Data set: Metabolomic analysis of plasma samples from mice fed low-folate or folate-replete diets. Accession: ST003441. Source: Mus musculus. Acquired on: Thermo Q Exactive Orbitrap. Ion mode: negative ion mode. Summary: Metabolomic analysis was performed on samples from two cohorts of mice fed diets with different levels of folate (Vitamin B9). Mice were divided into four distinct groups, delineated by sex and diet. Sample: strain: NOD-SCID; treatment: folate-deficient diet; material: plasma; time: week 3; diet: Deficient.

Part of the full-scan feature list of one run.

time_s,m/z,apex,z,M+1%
168,169.834,5.3e4,-,-
168,195.906,4.7e4,-,-
169,214.048,4.7e4,-,-
171,226.018,7.1e4,-,-
171,183.078,5.3e4,-,-
172,194.050,1.2e5,-,-
173,211.135,1.7e5,-,-
173,297.244,1.7e5,-,-
173,295.229,1.1e5,-,-
174,376.038,1.5e5,-,-
174,178.966,9.8e4,-,-
174,204.982,5.2e4,-,-
175,272.884,6.2e4,-,-
175,208.959,5.5e4,-,-
175,241.120,5.2e4,-,-
176,215.998,9.1e4,-,-
176,444.164,5.6e4,-,-
178,279.996,2.8e5,1,11
178,91.055,6.9e4,-,-
178,429.178,4.9e4,-,-
179,249.089,1.4e5,-,-
179,188.093,1.3e5,-,-
179,241.083,8.8e4,-,-
179,400.199,5.1e4,-,-
179,273.092,4.2e4,-,-
180,183.034,2.3e5,-,-
180,134.061,1.1e5,-,-
180,156.067,1.1e5,-,-
180,241.956,9.3e4,-,-
180,98.949,7.9e4,-,-
180,242.954,5.3e4,-,-
180,364.021,3.9e4,-,-
181,121.041,2.2e5,-,-
181,201.114,8.9e4,-,-
181,337.040,5.1e4,-,-
181,341.125,4.7e4,-,-
182,244.029,2.1e5,-,-
182,142.051,5.3e4,-,-
182,224.093,4.0e4,-,-
184,144.046,2.6e5,-,-
184,352.017,7.9e4,-,-
184,275.096,6.4e4,-,-
184,137.061,3.9e4,-,-
185,188.036,3.3e5,-,-
185,275.104,5.6e4,-,-
185,198.069,4.5e4,-,-
186,192.982,8.6e4,-,-
186,342.114,4.2e4,-,-
187,149.028,5.1e4,-,-
188,138.020,3.0e5,-,-
188,218.094,6.4e4,-,-
188,99.045,5.2e4,-,-
190,321.148,3.3e5,1,18
190,263.060,2.2e5,1,13
190,232.029,4.7e4,-,-
191,124.041,7.2e4,-,-
192,151.052,2.4e5,1,9
192,419.059,9.1e4,-,-
192,291.091,4.1e4,-,-
192,169.051,4.0e4,-,-
193,259.046,1.2e5,-,-
193,218.046,6.5e4,-,-
194,261.056,4.3e4,-,-
196,188.072,7.7e4,-,-
196,227.104,6.8e4,-,-
196,174.078,4.0e4,-,-
197,186.114,4.1e5,1,10
198,232.925,1.4e5,-,-
198,118.059,5.0e4,-,-
198,251.114,4.3e4,-,-
199,176.039,3.9e5,1,6
199,113.036,5.9e4,-,-
200,99.009,1.5e5,-,-
200,126.056,6.6e4,-,-
200,188.057,6.0e4,-,-
200,229.039,4.6e4,-,-
202,204.982,1.7e5,-,-
202,144.067,1.6e5,-,-
202,401.158,1.3e5,-,-
202,101.025,1.2e5,-,-
203,227.998,2.4e5,1,10
203,186.078,6.5e4,-,-
204,188.003,8.7e4,-,-
204,131.035,5.5e4,-,-
204,424.057,3.9e4,-,-
205,453.994,6.7e4,-,-
205,367.162,5.5e4,-,-
205,130.066,5.0e4,-,-
206,376.017,5.0e5,1,18
206,174.056,1.2e5,-,-
206,224.033,7.9e4,-,-
208,413.140,7.8e4,-,-
208,96.960,5.9e4,-,-
208,158.062,4.7e4,-,-
208,376.935,4.5e4,-,-
209,158.119,9.6e4,-,-
210,125.025,7.7e4,-,-
210,104.072,4.9e4,-,-
210,218.997,4.9e4,-,-
211,231.078,1.4e5,1,16
